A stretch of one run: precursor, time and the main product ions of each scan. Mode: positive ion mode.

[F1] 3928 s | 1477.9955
627.691 ... 37 / 850.602 ... 47 / 851.682 ... 33 / 852.671 ... 40 / 873.725 ... 34 / 874.650 ... 57 / 876.615 ... 50 / 877.814 ... 100 / 878.604 ... 38 / 879.651 ... 60 / 900.751 ... 77 / 901.900 ... 60 / 902.629 ... 32 / 1417.266 ... 32

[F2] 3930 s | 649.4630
339.350 ... 4 / 347.116 ... 4 / 348.185 ... 6 / 363.309 ... 4 / 385.255 ... 5 / 386.344 ... 11 / 387.275 ... 8 / 441.347 ... 33 / 442.348 ... 100 / 443.333 ... 86 / 592.512 ... 18 / 593.493 ... 51

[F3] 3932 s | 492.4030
173.091 ... 3 / 270.097 ... 3 / 282.236 ... 2 / 395.208 ... 3 / 405.031 ... 7 / 432.449 ... 3 / 435.458 ... 10 / 439.012 ... 4 / 447.326 ... 100 / 475.412 ... 3 / 483.943 ... 7

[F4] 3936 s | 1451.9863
575.645 ... 23 / 576.642 ... 15 / 601.558 ... 16 / 602.727 ... 13 / 603.740 ... 20 / 849.536 ... 37 / 850.482 ... 56 / 851.596 ... 45 / 859.491 ... 8 / 875.324 ... 43 / 876.565 ... 100 / 877.645 ... 34 / 878.768 ... 11 / 1391.481 ... 8

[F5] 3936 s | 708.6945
383.138 ... 3 / 439.202 ... 28 / 495.265 ... 100 / 551.328 ... 37 / 607.389 ... 6 / 693.346 ... 5

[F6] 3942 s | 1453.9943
603.629 ... 28 / 834.750 ... 27 / 847.653 ... 38 / 849.707 ... 59 / 850.689 ... 94 / 851.603 ... 100 / 852.705 ... 32 / 860.754 ... 26 / 876.803 ... 83 / 877.650 ... 81 / 878.602 ... 32 / 879.776 ... 41 / 881.683 ... 32 / 1395.475 ... 37

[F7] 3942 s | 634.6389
95.085 ... 4 / 252.268 ... 10 / 253.271 ... 12 / 254.275 ... 3 / 264.268 ... 69 / 265.271 ... 100 / 266.275 ... 34 / 268.299 ... 9 / 282.278 ... 15 / 283.282 ... 22 / 284.285 ... 7 / 369.390 ... 3 / 616.633 ... 8 / 634.645 ... 5

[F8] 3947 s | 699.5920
269.243 ... 5 / 357.278 ... 48 / 375.288 ... 16 / 385.363 ... 3 / 429.332 ... 100 / 447.322 ... 2 / 681.602 ... 49

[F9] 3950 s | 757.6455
184.152 ... 18 / 391.441 ... 19 / 503.099 ... 16 / 505.359 ... 31 / 575.618 ... 13 / 627.846 ... 15 / 636.870 ... 13 / 650.797 ... 13 / 659.979 ... 20 / 697.651 ... 47 / 699.670 ... 27 / 739.722 ... 23 / 740.752 ... 100 / 741.697 ... 14

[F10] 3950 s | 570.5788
213.174 ... 22 / 311.308 ... 26 / 371.252 ... 16 / 402.416 ... 23 / 409.460 ... 40 / 416.417 ... 13 / 423.666 ... 29 / 461.699 ... 13 / 488.397 ... 20 / 525.808 ... 20 / 533.768 ... 12 / 534.660 ... 31 / 552.640 ... 34 / 553.473 ... 100

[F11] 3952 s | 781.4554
263.268 ... 2 / 293.353 ... 2 / 340.004 ... 18 / 389.404 ... 41 / 393.294 ... 3 / 407.393 ... 100 / 507.537 ... 2 / 738.719 ... 3 / 764.290 ... 48

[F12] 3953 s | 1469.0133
598.151 ... 36 / 625.495 ... 26 / 871.720 ... 100 / 872.521 ... 86 / 875.293 ... 19 / 876.522 ... 20 / 894.669 ... 34 / 1111.875 ... 21 / 1164.801 ... 16 / 1214.825 ... 30 / 1355.820 ... 15 / 1424.084 ... 28 / 1435.411 ... 18 / 1451.544 ... 73

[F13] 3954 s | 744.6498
184.052 ... 4 / 462.339 ... 2 / 473.202 ... 3 / 474.368 ... 8 / 489.524 ... 4 / 490.384 ... 3 / 603.659 ... 100 / 647.763 ... 4 / 688.678 ... 2 / 699.664 ... 81 / 700.562 ... 6 / 725.770 ... 5 / 726.724 ... 20 / 727.689 ... 11

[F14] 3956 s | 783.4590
184.156 ... 6 / 262.760 ... 3 / 340.065 ... 7 / 341.089 ... 6 / 342.150 ... 19 / 389.461 ... 37 / 409.445 ... 82 / 600.563 ... 4 / 603.796 ... 2 / 724.635 ... 16 / 740.751 ... 2 / 764.042 ... 9 / 765.276 ... 15 / 766.416 ... 100

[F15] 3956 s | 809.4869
184.119 ... 41 / 373.298 ... 20 / 617.754 ... 41 / 628.599 ... 100 / 629.828 ... 15 / 631.860 ... 37 / 646.816 ... 18 / 711.711 ... 91 / 737.931 ... 27 / 751.794 ... 20 / 752.589 ... 72 / 764.801 ... 85 / 766.053 ... 16 / 791.859 ... 79

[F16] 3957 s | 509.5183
153.080 ... 12 / 207.253 ... 9 / 236.290 ... 11 / 253.278 ... 24 / 272.202 ... 8 / 298.285 ... 8 / 312.288 ... 10 / 315.384 ... 16 / 323.260 ... 9 / 415.731 ... 20 / 417.511 ... 60 / 435.461 ... 78 / 437.532 ... 49 / 454.767 ... 100

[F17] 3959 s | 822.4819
649.688 ... 49 / 660.706 ... 85 / 673.801 ... 76 / 711.843 ... 56 / 742.834 ... 100 / 779.743 ... 77 / 804.741 ... 77

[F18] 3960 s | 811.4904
184.005 ... 100 / 184.995 ... 9 / 628.654 ... 10 / 630.737 ... 16 / 631.731 ... 66 / 648.804 ... 9 / 649.762 ... 36 / 670.724 ... 6 / 713.571 ... 60 / 724.680 ... 7 / 751.666 ... 18 / 752.526 ... 34 / 768.813 ... 14 / 793.097 ... 7

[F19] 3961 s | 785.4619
154.193 ... 40 / 184.034 ... 43 / 207.972 ... 39 / 391.468 ... 34 / 396.271 ... 92 / 407.476 ... 87 / 408.792 ... 48 / 578.686 ... 55 / 602.755 ... 35 / 623.583 ... 37 / 697.854 ... 47 / 726.742 ... 100 / 742.655 ... 65 / 768.613 ... 62

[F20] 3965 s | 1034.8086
430.274 ... 2 / 627.667 ... 100 / 628.686 ... 5 / 724.542 ... 3 / 848.049 ... 3 / 871.380 ... 3 / 930.107 ... 7 / 982.070 ... 3 / 1016.077 ... 5 / 1017.085 ... 12 / 1018.140 ... 7

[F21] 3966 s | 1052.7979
402.431 ... 12 / 451.219 ... 13 / 544.458 ... 23 / 548.437 ... 14 / 748.488 ... 11 / 766.695 ... 98 / 869.831 ... 14 / 929.996 ... 24 / 965.086 ... 14 / 992.773 ... 14 / 993.774 ... 48 / 1007.234 ... 14 / 1025.632 ... 23 / 1034.839 ... 100

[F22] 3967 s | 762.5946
184.077 ... 100 / 185.086 ... 8 / 186.175 ... 11 / 381.068 ... 5 / 497.412 ... 5 / 521.515 ... 5 / 552.393 ... 6 / 578.681 ... 6 / 594.422 ... 5 / 621.590 ... 5 / 644.726 ... 7 / 678.425 ... 9 / 744.822 ... 9 / 745.683 ... 5

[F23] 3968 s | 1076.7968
442.342 ... 24 / 552.544 ... 15 / 670.595 ... 26 / 766.910 ... 13 / 895.096 ... 30 / 1016.641 ... 40 / 1017.944 ... 100 / 1019.003 ... 12 / 1025.250 ... 43 / 1058.201 ... 36

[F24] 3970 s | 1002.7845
440.037 ... 72 / 531.788 ... 47 / 566.290 ... 81 / 577.309 ... 100 / 722.487 ... 75 / 794.727 ... 46 / 882.101 ... 57 / 958.559 ... 52 / 966.071 ... 46 / 983.657 ... 65 / 984.575 ... 88 / 985.320 ... 88 / 986.250 ... 42 / 994.586 ... 61

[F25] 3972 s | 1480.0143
602.608 ... 29 / 603.620 ... 41 / 604.603 ... 23 / 850.639 ... 15 / 852.614 ... 26 / 873.624 ... 15 / 874.571 ... 20 / 875.614 ... 55 / 876.636 ... 58 / 877.686 ... 100 / 878.545 ... 67 / 879.636 ... 24 / 903.592 ... 20 / 904.680 ... 24

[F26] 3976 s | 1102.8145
452.325 ... 14 / 492.345 ... 8 / 496.462 ... 31 / 542.472 ... 13 / 550.539 ... 52 / 774.650 ... 14 / 792.569 ... 31 / 793.183 ... 15 / 818.756 ... 10 / 919.945 ... 35 / 1043.747 ... 100 / 1046.777 ... 78 / 1075.099 ... 29 / 1084.880 ... 43

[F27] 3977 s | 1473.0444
575.621 ... 31 / 849.514 ... 60 / 850.532 ... 41 / 871.468 ... 76 / 872.513 ... 54 / 873.531 ... 77 / 874.555 ... 37 / 875.670 ... 50 / 876.625 ... 34 / 895.743 ... 32 / 896.902 ... 42 / 897.674 ... 100 / 898.653 ... 48 / 899.541 ... 36

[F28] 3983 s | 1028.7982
576.626 ... 29 / 607.468 ... 60 / 687.757 ... 35 / 726.538 ... 44 / 744.832 ... 30 / 773.618 ... 56 / 868.933 ... 48 / 940.876 ... 43 / 963.570 ... 53 / 971.940 ... 51 / 973.094 ... 100 / 988.262 ... 95 / 992.286 ... 42 / 997.879 ... 50

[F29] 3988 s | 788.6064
184.024 ... 100 / 306.364 ... 3 / 393.108 ... 4 / 412.094 ... 5 / 420.312 ... 8 / 504.258 ... 3 / 537.346 ... 2 / 656.773 ... 5 / 691.371 ... 2 / 758.772 ... 2 / 770.858 ... 4

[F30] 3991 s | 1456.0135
576.675 ... 35 / 601.581 ... 20 / 604.872 ... 28 / 850.648 ... 75 / 851.649 ... 38 / 852.683 ... 59 / 853.826 ... 18 / 854.569 ... 21 / 876.757 ... 23 / 877.618 ... 31 / 878.607 ... 70 / 879.487 ... 100 / 880.676 ... 45 / 1411.569 ... 35

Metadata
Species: Mus musculus
MS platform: LTQ Orbitrap Velos
Material: brain cortex
Time: 2 days
Strain: C57BL/6J
Method: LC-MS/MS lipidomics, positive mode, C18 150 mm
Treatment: wild-type West Nile virus
Extract: MPLEx chloroform/methanol, lipid phase
Project: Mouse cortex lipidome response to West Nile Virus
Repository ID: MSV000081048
